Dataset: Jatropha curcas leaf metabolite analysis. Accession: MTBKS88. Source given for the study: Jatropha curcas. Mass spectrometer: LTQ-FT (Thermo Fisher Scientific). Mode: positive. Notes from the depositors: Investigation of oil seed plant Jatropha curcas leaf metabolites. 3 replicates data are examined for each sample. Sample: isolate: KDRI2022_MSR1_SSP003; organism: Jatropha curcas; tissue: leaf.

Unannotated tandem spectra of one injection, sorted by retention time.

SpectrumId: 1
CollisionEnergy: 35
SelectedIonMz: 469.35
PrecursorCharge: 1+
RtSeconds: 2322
moz: [135.07, 193.16, 209.04, 225.28, 237.21, 241.32, 263.17, 293.18, 294.33, 300.88, 301.49, 315.12, 333.09, 335.33, 338.23, 343.29, 357.29, 358.40, 371.37, 380.25, 395.12, 398.96, 401.03, 410.28, 413.02, 423.08, 423.95, 432.91, 437.32, 446.26, 451.12, 452.18, 454.81, 457.58, 460.04, 460.94]
height: [10, 4, 3, 1, 6, 1, 1, 1, 1, 3, 2, 2, 4, 33, 1, 2, 100, 1, 4, 1, 2, 1, 15, 2, 1, 4, 3, 2, 4, 3, 13, 7, 2, 2, 13, 2]

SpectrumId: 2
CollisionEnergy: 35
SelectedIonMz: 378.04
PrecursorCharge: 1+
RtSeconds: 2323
moz: [310.00]
height: [100]

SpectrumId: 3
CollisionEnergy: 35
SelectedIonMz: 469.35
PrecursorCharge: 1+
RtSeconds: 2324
moz: [134.94, 159.13, 193.11, 211.30, 237.18, 271.20, 275.13, 301.31, 315.43, 321.47, 335.26, 354.77, 357.22, 366.17, 378.92, 395.32, 401.05, 404.63, 408.79, 418.23, 423.16, 425.23, 426.40, 437.35, 441.15, 451.28, 452.37, 453.16, 454.85, 460.29]
height: [11, 1, 4, 1, 4, 3, 1, 8, 1, 1, 26, 1, 100, 2, 1, 1, 10, 3, 1, 1, 7, 1, 1, 4, 1, 4, 4, 1, 3, 6]

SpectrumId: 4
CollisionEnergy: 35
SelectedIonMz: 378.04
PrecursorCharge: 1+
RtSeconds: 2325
moz: [309.99]
height: [100]

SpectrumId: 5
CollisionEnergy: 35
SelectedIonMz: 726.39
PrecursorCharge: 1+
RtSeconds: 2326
moz: [229.33, 269.17, 283.24, 284.25, 285.14, 301.10, 302.18, 349.26, 351.27, 368.77, 373.25, 413.34, 427.29, 455.40, 456.28, 457.34, 463.28, 467.38, 477.24, 493.28, 501.34, 509.44, 510.41, 511.33, 513.12, 527.43, 528.28, 594.82, 639.37, 641.43, 672.26, 673.22, 674.07, 682.39, 707.36, 708.23]
height: [24, 100, 18, 18, 15, 22, 26, 81, 65, 15, 26, 36, 16, 19, 29, 17, 19, 44, 14, 17, 43, 19, 43, 65, 32, 20, 41, 16, 18, 22, 26, 19, 17, 16, 28, 27]

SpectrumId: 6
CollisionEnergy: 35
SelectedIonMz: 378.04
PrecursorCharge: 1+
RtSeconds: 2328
moz: [310.00]
height: [100]

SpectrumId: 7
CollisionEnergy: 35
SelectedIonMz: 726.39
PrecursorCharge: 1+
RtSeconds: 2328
moz: [229.14, 251.49, 269.21, 275.12, 283.24, 301.23, 302.23, 349.29, 351.39, 353.28, 371.30, 373.23, 381.31, 384.28, 413.25, 437.30, 455.35, 456.36, 457.28, 463.40, 467.21, 495.35, 501.35, 509.22, 510.25, 511.32, 527.15, 528.30, 564.81, 641.36, 645.48, 654.25, 672.14, 673.19, 707.38, 708.23]
height: [25, 15, 89, 22, 19, 14, 24, 100, 44, 13, 15, 31, 43, 19, 13, 17, 19, 18, 16, 22, 17, 14, 46, 22, 73, 46, 18, 28, 18, 29, 16, 17, 37, 18, 26, 16]

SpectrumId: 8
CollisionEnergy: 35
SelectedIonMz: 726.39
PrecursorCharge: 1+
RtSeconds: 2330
moz: [269.24, 283.22, 284.27, 309.32, 333.24, 349.30, 351.27, 367.24, 373.24, 381.32, 395.11, 455.38, 456.30, 457.23, 466.57, 467.30, 493.44, 494.70, 495.42, 501.14, 509.25, 510.24, 511.24, 513.29, 528.40, 553.39, 637.71, 641.33, 657.11, 665.51, 668.16, 672.00, 673.23, 690.27, 707.13, 708.49]
height: [81, 18, 12, 16, 17, 100, 58, 14, 59, 32, 12, 31, 47, 21, 17, 24, 20, 15, 14, 30, 28, 37, 66, 12, 59, 12, 15, 41, 17, 12, 13, 14, 13, 24, 39, 22]

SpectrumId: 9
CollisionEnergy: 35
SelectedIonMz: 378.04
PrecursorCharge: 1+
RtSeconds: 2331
moz: [309.98]
height: [100]

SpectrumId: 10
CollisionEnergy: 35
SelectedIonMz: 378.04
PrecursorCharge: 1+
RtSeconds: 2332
moz: [309.97]
height: [100]

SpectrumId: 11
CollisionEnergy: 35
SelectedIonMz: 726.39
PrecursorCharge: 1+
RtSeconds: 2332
moz: [269.29, 302.25, 349.38, 351.28, 365.16, 367.38, 375.38, 385.26, 406.27, 413.19, 467.00, 469.25, 495.40, 501.28, 510.46, 511.38, 512.50, 513.22, 529.21, 589.50, 590.55, 601.42, 639.53, 640.33, 641.27, 651.88, 655.45, 657.48, 658.40, 672.34, 673.44, 679.69, 690.01, 690.97, 707.38, 708.28]
height: [53, 8, 100, 51, 14, 15, 10, 10, 11, 24, 13, 14, 8, 37, 22, 42, 14, 20, 9, 9, 8, 9, 13, 9, 35, 10, 8, 20, 11, 22, 23, 22, 9, 15, 18, 22]

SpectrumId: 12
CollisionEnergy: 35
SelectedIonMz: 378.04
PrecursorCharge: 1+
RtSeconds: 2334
moz: [310.01]
height: [100]

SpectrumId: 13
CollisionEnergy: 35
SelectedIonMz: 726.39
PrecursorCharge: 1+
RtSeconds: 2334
moz: [241.13, 257.17, 269.23, 337.45, 349.38, 351.36, 355.15, 365.33, 367.44, 383.24, 413.18, 427.35, 439.17, 457.08, 463.46, 467.37, 469.31, 495.41, 501.28, 510.09, 511.26, 535.44, 616.49, 639.19, 640.78, 641.52, 645.26, 657.53, 658.38, 660.14, 667.49, 673.25, 690.69, 704.57, 708.01, 709.16]
height: [12, 10, 83, 11, 63, 50, 10, 12, 13, 14, 10, 16, 10, 13, 17, 62, 30, 12, 100, 25, 36, 13, 12, 22, 11, 22, 15, 25, 16, 11, 18, 18, 18, 12, 32, 23]

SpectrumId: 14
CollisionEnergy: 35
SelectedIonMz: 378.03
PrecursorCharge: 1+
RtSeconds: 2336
moz: [309.99]
height: [100]

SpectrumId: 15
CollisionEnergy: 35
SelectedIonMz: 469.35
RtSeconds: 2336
moz: [135.03, 301.27, 335.28, 357.23, 401.12, 423.10, 427.35, 437.31, 451.31, 460.53]
height: [10, 7, 29, 100, 2, 2, 2, 3, 6, 1]

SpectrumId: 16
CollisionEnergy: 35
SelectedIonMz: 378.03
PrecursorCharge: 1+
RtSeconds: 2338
moz: [309.97]
height: [100]

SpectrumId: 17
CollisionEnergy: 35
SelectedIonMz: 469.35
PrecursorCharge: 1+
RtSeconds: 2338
moz: [135.06, 301.35, 333.04, 335.38, 357.25, 400.96, 423.06, 427.36, 437.23, 450.80, 451.41]
height: [10, 5, 1, 33, 100, 1, 1, 1, 3, 2, 5]

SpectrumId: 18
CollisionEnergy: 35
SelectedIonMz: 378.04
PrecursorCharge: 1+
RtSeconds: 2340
moz: [309.98]
height: [100]

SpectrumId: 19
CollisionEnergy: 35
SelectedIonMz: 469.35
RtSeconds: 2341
moz: [135.03, 301.30, 335.36, 357.25, 400.93, 423.16, 437.24, 451.25]
height: [9, 6, 31, 100, 2, 2, 2, 6]

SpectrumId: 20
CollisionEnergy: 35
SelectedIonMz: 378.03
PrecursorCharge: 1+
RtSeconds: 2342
moz: [309.97]
height: [100]

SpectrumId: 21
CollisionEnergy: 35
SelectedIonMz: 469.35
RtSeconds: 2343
moz: [135.04, 301.29, 335.25, 357.22, 401.08, 423.06, 437.32, 451.21]
height: [11, 6, 34, 100, 1, 1, 2, 5]

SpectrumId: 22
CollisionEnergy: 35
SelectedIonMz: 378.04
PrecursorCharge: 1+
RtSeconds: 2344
moz: [309.96]
height: [100]

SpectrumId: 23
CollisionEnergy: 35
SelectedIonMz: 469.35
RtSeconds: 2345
moz: [135.01, 209.02, 301.28, 335.26, 357.23, 437.29, 451.24]
height: [10, 1, 7, 31, 100, 2, 6]

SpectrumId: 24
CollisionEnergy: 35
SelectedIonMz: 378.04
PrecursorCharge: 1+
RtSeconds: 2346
moz: [309.96]
height: [100]

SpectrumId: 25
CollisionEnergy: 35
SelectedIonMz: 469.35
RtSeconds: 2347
moz: [134.97, 208.98, 301.31, 335.32, 357.25, 437.35, 451.24]
height: [12, 2, 6, 32, 100, 3, 7]

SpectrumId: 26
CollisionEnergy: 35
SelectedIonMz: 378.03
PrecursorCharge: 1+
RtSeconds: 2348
moz: [309.98]
height: [100]

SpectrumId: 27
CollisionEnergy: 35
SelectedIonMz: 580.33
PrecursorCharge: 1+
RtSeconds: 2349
moz: [193.41, 195.11, 196.11, 229.07, 255.27, 258.34, 335.14, 336.25, 349.30, 353.46, 354.26, 364.57, 367.21, 368.28, 417.56, 418.34, 419.39, 437.28, 448.21, 449.08, 492.80, 497.25, 512.82, 520.40, 528.40, 534.53, 543.77, 546.29, 548.28, 550.99, 551.79, 553.38, 559.76, 562.50, 566.93, 571.32]
height: [3, 6, 3, 3, 3, 3, 4, 11, 10, 4, 4, 2, 31, 100, 5, 13, 3, 3, 5, 4, 3, 5, 5, 3, 6, 3, 5, 4, 40, 6, 6, 5, 6, 5, 3, 2]

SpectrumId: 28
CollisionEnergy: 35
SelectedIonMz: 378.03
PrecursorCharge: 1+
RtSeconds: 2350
moz: [309.97]
height: [100]

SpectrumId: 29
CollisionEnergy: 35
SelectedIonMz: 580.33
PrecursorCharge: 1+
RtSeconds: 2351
moz: [184.34, 195.13, 196.10, 222.03, 269.22, 272.29, 275.41, 293.26, 315.38, 319.36, 335.20, 336.18, 339.15, 349.23, 353.20, 354.27, 366.29, 367.23, 368.19, 390.25, 418.27, 448.33, 449.43, 512.67, 527.36, 528.24, 544.16, 546.60, 548.36, 551.38, 558.38, 559.49, 562.30, 563.86, 564.51, 571.43]
height: [5, 8, 9, 3, 3, 4, 4, 4, 3, 3, 12, 24, 4, 8, 3, 13, 4, 36, 100, 3, 25, 11, 9, 7, 4, 4, 3, 4, 42, 6, 5, 6, 12, 4, 6, 8]

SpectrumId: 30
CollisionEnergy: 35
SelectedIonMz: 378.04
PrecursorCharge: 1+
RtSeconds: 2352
moz: [309.97]
height: [100]

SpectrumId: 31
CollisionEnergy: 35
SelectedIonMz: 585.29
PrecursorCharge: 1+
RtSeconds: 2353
moz: [184.03, 201.12, 259.07, 331.19, 401.21, 413.28, 419.19, 431.23, 445.32, 457.28, 461.30, 469.26, 473.20, 481.35, 499.20, 567.27]
height: [3, 2, 2, 3, 4, 1, 1, 15, 3, 17, 9, 1, 1, 1, 100, 13]

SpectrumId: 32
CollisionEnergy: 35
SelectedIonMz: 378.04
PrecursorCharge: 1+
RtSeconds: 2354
moz: [309.99]
height: [100]

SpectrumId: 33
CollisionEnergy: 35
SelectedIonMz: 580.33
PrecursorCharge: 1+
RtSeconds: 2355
moz: [185.21, 192.25, 193.42, 195.13, 196.09, 224.20, 229.17, 335.44, 336.35, 339.22, 349.22, 354.25, 367.17, 368.30, 398.43, 418.23, 448.16, 449.23, 494.49, 506.24, 507.57, 512.82, 523.78, 531.08, 538.57, 544.67, 545.34, 548.34, 549.33, 550.39, 551.66, 556.21, 562.25, 563.24, 567.05, 571.77]
height: [3, 3, 3, 9, 12, 5, 6, 3, 19, 4, 4, 4, 44, 100, 2, 7, 10, 4, 2, 2, 3, 6, 2, 2, 2, 5, 3, 60, 2, 3, 2, 5, 8, 9, 3, 4]

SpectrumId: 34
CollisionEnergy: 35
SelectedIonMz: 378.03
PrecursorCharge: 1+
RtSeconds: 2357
moz: [309.97]
height: [100]

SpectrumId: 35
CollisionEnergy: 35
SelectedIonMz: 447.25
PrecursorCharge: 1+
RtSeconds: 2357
moz: [169.07, 187.05, 243.37, 261.33, 279.18, 285.07, 311.34, 317.27, 335.26, 344.06, 378.35, 379.12, 389.12, 401.21, 429.18]
height: [2, 1, 4, 9, 1, 2, 3, 8, 100, 1, 1, 2, 1, 1, 16]

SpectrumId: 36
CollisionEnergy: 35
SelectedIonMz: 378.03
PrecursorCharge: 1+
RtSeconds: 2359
moz: [309.97]
height: [100]

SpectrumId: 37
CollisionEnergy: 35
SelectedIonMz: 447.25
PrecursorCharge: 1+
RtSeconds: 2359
moz: [169.07, 187.05, 195.11, 243.29, 261.24, 273.25, 275.40, 285.24, 291.29, 311.35, 317.23, 335.23, 371.14, 378.76, 383.64, 389.34, 401.25, 411.30, 429.21]
height: [2, 2, 1, 6, 11, 1, 2, 2, 1, 3, 7, 100, 1, 2, 1, 1, 2, 2, 20]

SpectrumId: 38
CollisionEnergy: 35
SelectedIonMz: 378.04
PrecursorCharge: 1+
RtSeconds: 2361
moz: [309.98]
height: [100]

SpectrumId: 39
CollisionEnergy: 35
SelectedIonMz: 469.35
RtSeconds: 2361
moz: [135.06, 209.13, 301.28, 335.32, 357.23, 437.24, 451.20]
height: [10, 2, 7, 38, 100, 3, 6]

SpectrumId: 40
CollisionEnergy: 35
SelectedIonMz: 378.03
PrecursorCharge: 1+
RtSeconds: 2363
moz: [309.95]
height: [100]
